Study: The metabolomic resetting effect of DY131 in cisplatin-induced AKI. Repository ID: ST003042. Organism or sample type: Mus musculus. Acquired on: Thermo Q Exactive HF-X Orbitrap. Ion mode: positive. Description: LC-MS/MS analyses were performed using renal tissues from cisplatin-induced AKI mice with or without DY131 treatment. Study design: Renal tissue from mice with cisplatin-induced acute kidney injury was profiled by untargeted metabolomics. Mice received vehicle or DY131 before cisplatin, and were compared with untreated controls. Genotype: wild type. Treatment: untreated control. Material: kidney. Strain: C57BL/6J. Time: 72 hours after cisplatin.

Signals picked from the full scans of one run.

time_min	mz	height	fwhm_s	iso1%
7.33	210.1	4.2e4	6	-
7.33	328.2	3.9e4	15	-
7.33	375.2	3.0e4	10	-
7.35	306.1	1.2e5	6	-
7.35	190.1	9.8e4	4	-
7.35	186.1	6.9e4	8	-
7.35	215.1	5.0e4	9	-
7.35	557.1	2.7e4	6	-
7.37	305.1	1.7e5	10	-
7.37	363.1	5.3e4	4	-
7.37	373.1	2.6e4	4	-
7.37	482.1	2.0e4	10	-
7.37	254.1	1.8e4	28	-
7.38	188.1	2.4e5	5	-
7.38	142.0	1.3e5	5	-
7.38	109.1	1.2e5	75	-
7.38	347.1	1.0e5	5	-
7.38	323.1	6.4e4	9	-
7.38	486.0	4.3e4	6	-
7.38	201.1	1.4e4	9	-
7.40	575.1	2.0e5	7	-
7.40	295.1	7.0e4	5	-
7.40	291.2	5.0e4	5	-
7.40	209.2	3.9e4	20	-
7.40	289.3	2.7e4	9	-
7.41	582.1	2.1e5	4	-
7.41	191.1	1.8e5	5	-
7.41	342.1	4.5e4	5	-
7.41	598.0	3.8e4	4	-
7.41	151.1	3.1e4	71	-
7.41	199.0	2.8e4	53	-
7.41	381.1	2.5e4	6	-
7.43	810.1	1.7e5	5	31
7.43	275.1	1.6e5	4	-
7.43	365.2	1.3e5	7	17
7.43	277.1	6.4e4	7	-
7.43	470.1	5.9e4	4	-
7.43	374.2	4.0e4	4	-
7.43	240.1	1.4e4	10	-
7.44	500.1	2.7e5	7	21
7.44	327.1	1.1e5	5	-
7.44	518.1	3.5e4	5	-
7.44	274.1	2.8e4	13	-
7.46	389.2	2.5e5	4	-
7.46	289.2	1.1e5	5	-
7.46	285.1	6.7e4	5	-
7.46	244.1	5.5e4	7	-
7.46	397.2	2.8e4	11	-
7.46	320.1	2.0e4	9	-
7.48	530.1	9.1e4	12	-
7.48	237.2	7.5e4	9	-
7.48	292.1	5.0e4	8	-
7.49	370.1	3.3e5	6	-
7.49	310.2	2.5e5	7	16
7.49	264.0	1.6e5	5	13
7.49	559.1	1.3e5	4	-
7.49	412.1	1.3e5	4	-
7.49	467.0	1.2e5	7	-
7.49	225.2	1.1e5	31	-
7.49	485.1	1.0e5	5	-
7.49	194.1	9.0e4	69	-
7.49	152.1	8.0e4	65	-
7.49	458.1	7.6e4	4	-
7.49	203.1	4.7e4	7	-
7.49	548.1	3.0e4	7	-
7.49	315.1	2.4e4	11	-
7.49	363.1	2.3e4	5	-
7.49	211.1	2.3e4	22	-
7.49	324.2	1.5e4	11	-
7.51	468.1	2.4e5	6	-
7.51	282.1	1.1e5	5	-
7.51	695.1	1.1e5	4	-
7.51	271.1	1.0e5	15	-
7.51	269.1	1.0e5	4	-
7.51	284.2	6.7e4	10	-
7.51	380.1	4.2e4	7	-
7.51	384.1	4.1e4	3	-
7.51	302.2	3.9e4	5	-
7.51	161.0	3.1e4	8	-
7.51	286.1	2.0e4	12	-
7.52	268.1	1.1e5	6	-
7.52	450.1	5.3e4	7	-
7.52	253.1	3.9e4	16	-
7.54	235.1	1.4e5	5	-
7.54	218.1	1.0e5	5	-
7.55	263.0	1.0e5	8	-
7.55	310.1	6.1e4	11	-
7.55	251.0	5.2e4	7	-
7.57	341.1	2.4e5	7	-
7.57	126.1	2.0e5	6	-
7.57	288.3	1.9e5	15	25
7.57	630.1	1.7e5	4	-
7.57	168.1	1.7e5	4	-
7.57	587.3	1.5e5	5	-
7.57	405.0	1.1e5	4	-
7.57	427.0	8.5e4	8	-
7.57	257.0	7.4e4	4	-
7.57	190.0	5.5e4	4	-
7.57	214.1	4.3e4	10	-
7.57	425.0	2.1e4	7	-
7.58	353.1	1.7e5	4	-
7.58	318.1	1.5e5	4	-
7.58	807.2	5.2e4	4	-
7.60	208.2	2.8e5	31	-
7.60	351.2	1.0e5	13	-
7.60	428.0	8.6e4	6	-
7.60	256.3	5.7e4	11	-
7.60	236.1	5.3e4	21	-
7.60	408.2	2.7e4	15	-
7.60	267.1	1.8e4	7	-
7.60	250.1	1.8e4	6	-
7.62	364.1	2.3e5	8	-
7.62	542.1	1.3e5	4	-
7.62	524.1	7.3e4	4	-
7.62	686.1	7.0e4	5	-
7.62	221.1	5.6e4	6	-
7.62	212.2	4.4e4	29	-
7.62	317.1	4.0e4	6	-
7.62	382.1	2.7e4	4	-
7.62	419.3	2.5e4	11	-
7.63	409.2	3.7e4	5	-
7.63	81.0	2.3e4	47	-
7.65	182.1	3.1e5	5	-
7.65	219.1	1.1e5	9	-
7.65	335.1	1.1e5	4	23
7.65	108.1	5.3e4	195	-
7.65	359.0	5.0e4	5	-
7.66	232.1	1.1e5	5	-
7.66	200.1	4.5e4	21	-
7.66	82.1	3.9e4	33	-
7.66	163.1	3.0e4	28	-
7.66	193.0	2.2e4	10	-
7.68	375.1	9.4e4	7	-
7.68	233.1	4.1e4	7	-
7.68	842.1	4.0e4	7	-
7.68	191.1	2.9e4	11	-
7.68	179.1	2.1e4	15	-
7.68	257.2	1.5e4	7	-
7.69	325.0	3.2e5	5	7
7.69	620.1	9.3e4	4	-
7.69	140.1	5.5e4	8	-
7.69	303.2	5.3e4	5	-
7.69	287.1	3.0e4	10	-
7.69	278.1	2.9e4	8	-
7.71	319.1	1.7e5	6	-
7.71	196.0	1.1e5	12	17
7.71	246.1	6.7e4	14	-
7.71	265.0	2.4e4	7	-
7.72	423.0	2.1e5	6	18
7.72	420.2	1.2e5	5	-
7.72	465.1	9.9e4	6	-
7.72	289.1	7.2e4	8	-
7.72	372.2	3.8e4	7	-
7.72	177.1	2.9e4	13	-
7.72	340.1	2.3e4	7	-
7.72	286.1	2.0e4	8	-
7.72	536.2	1.9e4	13	-
7.72	176.1	1.6e4	10	-
7.72	230.1	1.5e4	11	-
7.74	486.0	1.9e5	4	-
7.74	511.1	1.1e5	4	-
7.74	298.2	9.4e4	13	-
7.74	192.0	6.0e4	8	-
7.74	441.1	3.7e4	6	-
7.76	202.1	2.4e5	5	10
7.76	300.1	2.2e5	5	12
7.76	138.1	1.1e5	8	-
7.76	273.1	9.5e4	6	-
7.76	210.0	3.3e4	14	-
7.76	308.1	2.7e4	8	-
7.77	204.1	2.4e5	7	-
7.77	186.1	1.4e5	7	-
7.77	290.1	4.4e4	8	-
7.77	297.1	2.6e4	8	-
7.79	324.2	1.6e5	7	-
7.79	380.1	1.2e5	4	-
7.79	322.0	9.0e4	6	-
7.79	396.1	5.4e4	4	-
7.79	304.1	4.2e4	5	-
7.79	177.1	3.1e4	8	-
7.79	299.2	1.8e4	15	-
7.80	371.0	1.8e5	7	-
7.80	697.1	7.9e4	4	-
7.80	337.1	7.2e4	34	-
7.80	260.1	4.8e4	6	-
7.80	314.2	4.7e4	6	-
7.80	527.1	3.7e4	6	-
7.80	312.1	3.4e4	4	-
7.80	294.1	3.2e4	6	-
7.80	387.0	3.0e4	5	-
7.80	677.1	2.3e4	13	-
7.80	468.1	1.6e4	6	-
7.82	324.1	2.7e5	4	-
7.82	447.1	2.4e5	4	-
7.82	522.2	3.7e4	6	-
7.82	311.0	2.8e4	7	-
7.83	428.2	7.0e4	4	-
7.83	422.0	6.2e4	6	-
7.83	427.0	4.7e4	5	-
7.83	499.0	4.7e4	7	-
